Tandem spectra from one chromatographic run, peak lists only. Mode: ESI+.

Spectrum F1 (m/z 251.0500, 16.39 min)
59.0758:3 84.0983:3 91.0840:2 95.0982:2 97.1305:1 107.0136:3 108.9482:5 117.1277:16 119.0555:2 123.0130:2 137.1368:5 139.1170:11 147.1251:1 149.1369:2 151.1303:3 153.1245:3 155.0100:6 167.1805:9 169.0803:4 175.0966:18 183.1280:4 189.1798:2 191.1816:17 193.1095:19 194.1886:3 203.0669:3 204.1807:8 205.1252:10 207.1770:3 208.0469:3 209.0807:14 215.1877:32 215.9186:2 223.2054:6 233.1359:100 234.0739:7

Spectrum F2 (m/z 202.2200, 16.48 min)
102.1147:9 107.9881:2 114.1158:4 117.1458:1 142.0186:100 146.1020:2 157.1483:1 158.1129:3 158.9894:4 160.0956:10 161.0576:20 162.1072:10 173.9345:2 185.1532:26 193.0679:4

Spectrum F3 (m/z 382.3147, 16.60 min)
101.0556:3 103.0612:100 119.0932:3 153.1116:2 165.1478:2 173.2116:2 175.0306:59 180.0565:3 184.1043:3 220.1645:3 225.0281:2 235.2375:2 250.1735:3 252.2412:3 283.1099:4 284.1098:3 294.0637:2 301.1608:2 308.3382:2 309.2495:3 310.2602:2 319.2928:10 322.2659:5 324.1595:3 325.0450:3 336.3740:5 337.1960:36 338.1360:2 339.1056:2 340.3032:2 341.3481:5 346.2960:9 347.3152:6 364.2080:62 365.3346:22 373.4458:3

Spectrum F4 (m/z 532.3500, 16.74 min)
375.1847:2 389.4074:2 390.3208:3 391.3429:15 431.2591:24 451.4353:1 469.4082:2 487.3161:100 488.0755:6 514.3439:4 515.4447:3

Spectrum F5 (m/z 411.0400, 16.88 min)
109.1008:1 130.0851:2 148.0968:1 217.0167:100 323.1115:1 327.0767:8 350.3064:2 369.1237:6

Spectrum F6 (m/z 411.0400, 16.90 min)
101.0290:1 139.0494:1 216.9296:100 253.0926:1 263.2631:1 295.1048:1 323.6759:1 348.1359:1 351.3928:6 353.2752:2 364.3545:1 365.3753:5 366.3066:4 367.2232:2 369.0348:8 375.3092:2 376.2481:2 392.3110:5 393.2226:20 394.4144:2

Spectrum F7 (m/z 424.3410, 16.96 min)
109.1336:1 151.1522:1 163.1404:1 230.1964:3 235.2044:1 245.1912:7 263.1568:15 267.1762:1 281.2850:2 294.2431:1 343.2119:2 350.1908:1 361.2702:4 362.2291:1 364.2864:3 365.2580:100 366.1545:7 378.4467:2 379.3479:9 382.1165:1 383.1337:1 388.2202:3 406.2642:13 407.3109:11

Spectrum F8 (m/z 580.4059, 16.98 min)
183.9892:100 217.1503:2 315.9456:2 327.2345:2 336.3364:2 352.2556:2 364.2356:3 390.8719:4 392.4269:2 433.3164:2 439.3430:43 440.3255:4 451.2891:4 452.2733:2 459.2349:2 465.3940:3 466.2988:3 481.3899:3 482.4734:14 496.2170:2 498.5076:2 499.4836:3 504.3949:3 517.4682:12 520.4408:5 521.4930:6 522.4932:28 523.3618:2 524.4093:10 525.3586:2 535.0824:9 536.0939:4 545.4606:5 562.3137:54 563.2793:8 565.3125:2

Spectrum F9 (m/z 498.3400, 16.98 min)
100.1120:3 104.1066:59 105.1099:21 106.1099:2 124.9998:1 129.0925:1 167.9789:3 184.0724:100 185.0761:36 186.0768:30 259.1113:1 314.2762:1 315.2795:3 379.2690:1 413.0777:1 437.2014:19 480.3329:13 498.3437:26

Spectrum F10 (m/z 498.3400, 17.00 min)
104.1272:5 105.0981:2 184.0121:13 185.0576:8 186.1088:5 357.3467:3 399.3197:2 417.3615:5 435.3217:12 437.2180:16 438.4448:3 440.3697:1 443.1291:1 452.7847:2 453.4300:6 454.4293:1 463.4301:2 478.3565:4 480.3600:100 481.2897:9 498.3375:2

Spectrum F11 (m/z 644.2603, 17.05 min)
225.9400:13 226.7680:1 299.2096:1 306.0570:4 367.2708:1 459.3550:1 484.2342:1 503.3582:1 504.4285:19 505.2967:2 523.4911:2 524.4154:2 526.4972:1 540.3039:1 542.3857:1 545.5889:2 546.4658:2 549.2050:2 563.4846:2 567.3480:1 581.4444:3 583.3022:2 584.2297:2 585.4504:7 586.6152:3 598.4604:2 599.4106:4 600.5684:56 601.5063:1 608.2580:4 609.4347:2 610.5092:1 625.7089:7 626.3293:100 627.4539:21 628.2449:1

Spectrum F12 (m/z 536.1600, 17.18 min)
100.1117:2 104.1066:7 147.0648:3 149.0441:44 167.0544:11 173.0793:2 184.0721:9 195.0024:1 221.0829:12 223.0623:10 225.0415:2 239.0929:5 271.9801:1 281.0497:74 283.0292:1 297.0805:3 299.0603:100 326.9643:4 341.0159:10 344.9744:15 355.0672:1 359.0268:15 399.0064:1 415.0345:55 417.8547:2 476.8693:3 503.1030:6

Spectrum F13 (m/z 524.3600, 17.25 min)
104.1066:43 105.0696:1 105.1098:14 106.1104:2 124.9989:1 167.9788:9 184.0724:100 185.0760:31 186.0768:20 258.1073:1 424.9849:1 463.2167:33 481.2312:2 506.3482:8 524.3595:17

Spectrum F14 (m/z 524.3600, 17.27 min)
183.9748:36 185.0051:10 186.0265:3 339.2998:2 461.3798:1 463.2073:11 479.4353:1 504.3737:4 505.3983:100 506.3819:97 507.5259:2

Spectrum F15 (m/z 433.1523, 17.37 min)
159.0378:2 187.1131:2 215.0596:9 223.0148:5 243.2056:1 244.9547:7 271.1835:12 275.1735:1 279.0916:27 279.9904:1 289.1690:1 313.2089:1 319.0754:1 320.9919:31 322.9846:5 335.1636:100 335.9724:3 369.3132:2 373.1069:1 377.0957:93 377.9001:3 387.3131:1 388.3485:1 414.3939:1 415.2964:4

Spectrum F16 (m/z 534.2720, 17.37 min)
100.1117:3 104.1067:2 184.0735:1 244.9970:3 271.2043:2 279.1132:4 288.9085:3 300.9068:2 306.9204:1 321.0268:9 322.9136:2 335.1754:7 347.9207:3 376.1693:1 377.0896:39 377.1789:1 415.8565:2 432.2333:1 433.1516:100 433.2366:1 474.8686:10 475.8684:2 492.8799:4

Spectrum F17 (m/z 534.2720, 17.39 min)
432.2241:2 433.2089:100 433.9249:5 478.2379:29 488.5537:3 489.2535:12

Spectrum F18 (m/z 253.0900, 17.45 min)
95.0834:1 101.1056:2 109.0720:5 111.0932:3 121.0916:2 123.0947:2 127.0594:3 139.1574:1 141.1187:3 143.0026:1 147.1645:2 151.1585:5 155.1389:3 161.0624:2 167.1521:2 168.9879:10 174.8595:1 175.9972:1 179.0581:6 183.1221:2 189.0536:6 191.2461:5 192.1377:1 193.1140:20 195.0882:48 195.7865:2 197.1035:6 199.1624:2 207.2313:9 208.2335:2 208.9019:1 211.0114:63 217.1837:22 233.0715:1 235.1439:100 236.1077:4

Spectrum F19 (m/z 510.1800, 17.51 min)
148.9603:7 150.0232:2 150.9655:3 167.0384:5 168.0875:1 169.0866:2 183.9880:10 222.9943:8 223.9972:4 225.0830:7 243.1235:1 283.1020:2 297.0418:6 298.2104:4 299.0284:12 369.3407:2 371.0729:6 372.1422:4 373.0640:39 373.7754:1 446.2767:5 447.0874:73 462.5024:1 463.1283:2 464.2639:21 465.0909:100 466.1357:2 491.4044:2 492.3157:15 493.4734:2

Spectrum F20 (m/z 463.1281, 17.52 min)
155.1158:2 197.0557:6 214.2601:2 277.1828:2 290.1848:4 297.1476:12 308.3202:3 309.3616:4 313.3113:2 319.3310:2 333.2942:4 337.3685:3 364.4414:2 372.2324:2 377.2420:4 381.2982:2 388.3190:2 389.2548:8 390.2375:3 399.2728:4 400.2327:5 403.4677:5 404.3673:3 405.2956:5 407.0501:6 417.3078:4 418.3076:5 419.3515:12 420.4414:9 421.7947:3 426.8457:4 427.4793:4 444.3546:22 445.3405:46 446.2081:100 447.3636:3

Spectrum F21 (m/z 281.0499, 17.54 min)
111.0908:2 113.1460:3 123.1447:4 135.0616:4 151.0933:4 153.1106:2 157.1672:2 161.1834:2 163.1686:4 165.1304:6 167.1938:3 169.1434:2 179.2092:2 190.1978:2 203.1212:2 205.1880:2 207.1558:7 211.1966:4 217.2778:1 219.7744:4 221.1415:21 222.2579:2 223.1247:7 224.0230:2 225.1860:3 235.1703:5 238.2198:2 239.2747:3 240.0862:2 244.2845:2 245.2679:25 246.2383:6 249.0168:2 262.2378:3 263.1963:100 264.2092:32

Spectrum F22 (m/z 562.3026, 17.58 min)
123.1509:6 173.1330:6 184.0751:6 216.1536:6 222.1744:7 237.1039:6 262.2093:5 359.3460:5 364.4214:8 390.3476:24 421.3786:11 431.3389:5 433.2271:14 443.1475:9 445.3147:11 451.2894:10 460.3658:14 461.4069:12 463.2201:16 475.4099:10 488.5099:5 499.2631:10 500.5087:7 502.3420:34 503.4092:75 504.3989:16 506.2640:10 507.4127:6 516.7610:14 517.4362:21 518.3671:9 526.3281:7 527.4255:8 532.2134:8 544.4468:100 545.4615:17

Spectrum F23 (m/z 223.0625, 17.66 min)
149.1435:1 163.1811:2 165.1353:2 177.0157:15 179.0728:1 187.1995:1 205.1393:11 205.7953:1 207.0095:100 209.0274:5

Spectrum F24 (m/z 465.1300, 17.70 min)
111.0912:4 114.0616:6 213.0461:18 221.1249:5 233.2568:6 255.2180:8 259.0012:95 260.0626:6 271.2729:5 279.2668:5 297.8605:4 307.3071:17 308.1412:8 341.3704:6 343.2991:5 344.2115:5 366.3888:5 367.2643:10 401.3793:5 402.3711:17 404.7315:5 405.4071:26 407.4707:15 408.4960:8 409.1835:44 419.2995:25 420.3297:57 422.1771:9 424.2332:6 428.3220:7 429.4586:15 433.3376:11 446.4437:30 447.3956:100 448.1985:51 449.1091:6

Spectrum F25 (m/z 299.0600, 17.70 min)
91.9427:28 132.9116:26 182.0957:25 199.0721:67 216.0034:25 249.0363:100

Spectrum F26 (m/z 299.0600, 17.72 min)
98.1256:2 135.0715:2 139.0725:4 141.1405:3 155.0220:3 161.1288:4 167.0914:2 169.0206:2 181.1729:3 183.0118:3 191.1624:2 198.0304:2 199.1397:14 199.7849:3 207.2234:2 211.1242:5 215.2193:3 225.1146:4 235.2375:4 239.1409:19 242.2575:2 243.1358:7 249.3096:2 253.2592:12 254.2172:9 255.2076:4 257.2368:4 257.9656:3 262.1522:3 263.1215:9 267.2643:16 270.3055:3 280.2028:4 281.2047:53 282.1968:13 283.0673:100

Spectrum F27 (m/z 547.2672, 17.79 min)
184.0244:12 207.9496:3 211.0712:3 266.9833:4 311.2542:4 339.3319:5 353.1388:3 362.3307:8 383.2561:3 384.0449:3 403.1748:5 415.1674:4 425.4918:3 432.3322:4 445.3672:7 449.2956:10 459.3232:7 466.0612:5 469.2063:4 473.2790:6 476.8519:8 483.3221:6 484.5649:12 487.2435:19 488.5891:13 489.3897:7 491.1985:17 501.5533:9 502.3224:8 503.3015:4 504.0535:3 504.9331:4 511.3430:6 528.4075:37 529.3969:100 530.3794:57

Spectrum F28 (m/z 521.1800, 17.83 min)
169.0533:4 183.9336:23 185.0555:3 195.0839:3 239.1127:4 281.0230:3 282.1952:3 339.1705:4 355.9763:3 391.4328:4 403.4507:3 415.0258:5 423.2779:3 433.2788:4 444.3788:3 445.0869:4 447.0906:4 457.2004:6 458.2371:3 459.3574:12 460.3435:10 461.3004:15 462.4455:6 463.4541:10 464.8817:4 475.3083:10 476.3764:15 477.4954:4 485.3097:9 489.4289:5 502.3515:60 503.3853:86 504.3551:13 505.2285:12 512.8112:100 513.5510:24

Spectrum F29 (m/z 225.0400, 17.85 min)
85.0717:2 88.1127:2 99.1169:3 109.1439:5 111.1359:4 113.0573:3 119.0490:2 123.0695:6 127.1617:2 140.9848:10 142.9628:2 144.8595:1 147.1454:4 149.0876:4 151.1931:3 152.0658:1 153.1507:3 161.1079:2 165.1615:11 167.1646:6 169.1697:9 171.0255:1 179.1348:23 182.2162:3 183.0663:28 189.1545:17 189.9088:3 193.2373:3 197.1426:8 197.7729:2 207.1167:100 208.1313:4 208.9940:64 210.9680:5

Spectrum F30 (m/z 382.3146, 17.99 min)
95.1167:1 100.1130:2 103.1171:100 123.1358:3 128.0508:1 161.1093:2 175.0926:55 175.9730:1 193.0327:1 199.1429:1 222.2103:3 224.0377:1 237.2424:3 252.2968:2 272.3336:2 277.2625:1 283.1169:1 300.3225:6 311.3542:3 319.2740:9 322.2389:8 323.3872:5 324.3665:6 326.2333:2 327.2002:1 337.2605:35 337.9344:5 339.2554:2 340.2229:3 341.2372:2 346.3563:8 347.3055:3 350.1917:1 357.0335:1 364.2893:53 365.2704:11

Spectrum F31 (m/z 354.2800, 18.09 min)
103.0467:100 174.1969:2 175.0758:67 266.9444:30 268.9432:1 284.9871:3 309.1915:5 313.1650:3 335.3975:1 336.2815:11 337.2284:37

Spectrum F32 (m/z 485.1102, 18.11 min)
152.9975:6 195.0887:6 241.1893:6 249.0002:9 270.2583:6 297.1907:6 307.2287:10 309.1858:9 325.2202:7 327.2533:8 337.1183:9 339.3435:8 341.3512:6 349.2325:12 359.2002:7 364.2603:7 366.1890:9 395.4272:6 397.3458:6 403.2992:19 404.3558:11 421.4603:29 422.3936:42 425.2749:21 426.2889:12 427.1040:8 429.3136:12 439.4383:30 440.3812:39 441.3317:8 443.2188:8 449.3483:10 466.4558:35 467.3971:100 468.4246:22 476.8459:6

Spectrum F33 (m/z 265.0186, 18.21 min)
95.0959:4 97.0166:3 109.0454:5 111.1237:6 115.0456:2 121.1010:4 123.1172:3 125.0727:2 132.9784:2 137.1268:2 139.0839:2 155.0302:3 159.1473:4 165.2135:8 166.1937:2 174.0990:2 177.0564:3 178.2134:2 179.2246:2 183.1266:2 189.1963:5 206.1703:2 207.1607:5 209.1971:2 211.0291:5 221.2196:3 222.2806:2 223.1044:6 224.0680:2 228.1843:2 229.2119:6 236.1079:1 237.1813:4 238.0374:1 247.2269:100 248.1637:4

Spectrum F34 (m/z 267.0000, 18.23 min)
95.1315:2 111.1026:3 123.0964:8 135.1144:2 147.0876:2 149.1940:2 153.1206:3 161.1037:3 163.1431:2 165.1673:6 169.1466:10 169.8196:2 179.2031:3 181.1837:2 182.1793:2 183.1353:3 189.1812:3 191.1875:4 193.1223:5 195.2365:2 204.1303:1 207.2198:12 209.0776:7 211.0708:22 217.2321:1 221.2050:11 223.2441:2 225.2184:6 226.1116:1 230.1996:3 231.2295:20 238.1628:2 239.2574:5 248.2427:11 249.1754:100 250.1788:5

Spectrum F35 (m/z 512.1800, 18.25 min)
149.0649:6 151.0386:5 167.0104:4 167.9798:2 169.0004:3 184.0098:7 185.0725:2 223.0542:2 224.0618:2 225.1196:6 226.1356:3 227.1045:3 297.1296:2 298.1588:3 299.1043:7 300.1242:4 301.0706:8 373.2208:16 374.1161:8 375.1054:32 431.4739:6 433.3436:3 447.3403:2 448.2201:11 449.1798:89 450.0375:2 451.2884:3 454.2007:3 466.4962:46 467.1964:100 468.0810:3 469.1219:3 493.3966:24 494.4019:18 495.4073:17 496.1234:2

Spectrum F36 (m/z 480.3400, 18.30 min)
104.0653:24 124.9274:2 180.9407:12 184.0488:5 240.0263:22 273.0331:5 274.0097:2 293.1805:2 307.2094:1 339.2747:38 417.2456:6 419.2968:3 421.4124:2 424.1855:1 435.2813:10 436.3790:1 462.2913:100 463.2878:4

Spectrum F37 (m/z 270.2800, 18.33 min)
114.0359:4 123.1078:2 126.0425:4 129.9924:2 144.0710:1 152.1077:1 156.1928:2 158.0742:100 164.1873:3 166.0265:1 172.2229:1 186.0359:3 189.0975:4 196.1460:2 197.2352:3 206.2208:3 207.1275:4 208.1071:2 209.9350:4 211.1994:3 213.0651:3 214.2557:2 217.1262:3 220.1919:2 222.0828:2 224.0552:5 224.8882:5 228.2256:5 228.8744:2 234.2030:15 235.2365:4 238.1682:8 240.2050:2 242.2084:4 252.0966:81 253.1886:47

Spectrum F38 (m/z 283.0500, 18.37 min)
121.1272:3 123.0656:3 137.1035:2 139.0789:3 141.1463:2 151.1653:2 153.1348:4 157.1151:2 165.1959:3 169.1368:2 177.0113:4 183.0847:2 185.1745:3 195.1115:2 197.1436:2 209.1602:2 211.1640:3 213.1795:3 219.2524:3 223.1086:9 224.2621:2 225.2009:3 227.1379:6 237.1736:9 238.9848:3 241.1439:3 247.1811:22 248.2239:3 251.1883:3 252.2424:3 253.2506:5 255.0957:2 264.2748:15 265.1638:100 266.2513:6 266.9488:3

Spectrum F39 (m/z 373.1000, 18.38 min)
147.8801:1 187.0972:1 195.0351:4 196.0385:3 197.0400:4 283.2617:100 284.2650:25 285.0081:2 286.0054:1 287.0053:8 357.0659:6

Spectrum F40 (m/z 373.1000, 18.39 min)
185.1487:1 211.2162:1 231.2065:1 254.2423:1 255.1134:1 261.2435:1 280.2761:2 283.2414:68 284.2279:24 287.1872:1 309.2510:2 310.2984:3 313.0992:6 314.1823:3 315.2399:3 317.0824:1 327.2799:3 328.1403:8 331.0927:2 337.2305:2 354.6983:4 355.4213:12 356.2654:5 357.0975:100 358.3882:2

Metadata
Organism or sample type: Mus musculus
Instrument: LTQ Orbitrap Velos
Treatment: mock infection (PBS)
Time: 1 days
Material: lung
Method: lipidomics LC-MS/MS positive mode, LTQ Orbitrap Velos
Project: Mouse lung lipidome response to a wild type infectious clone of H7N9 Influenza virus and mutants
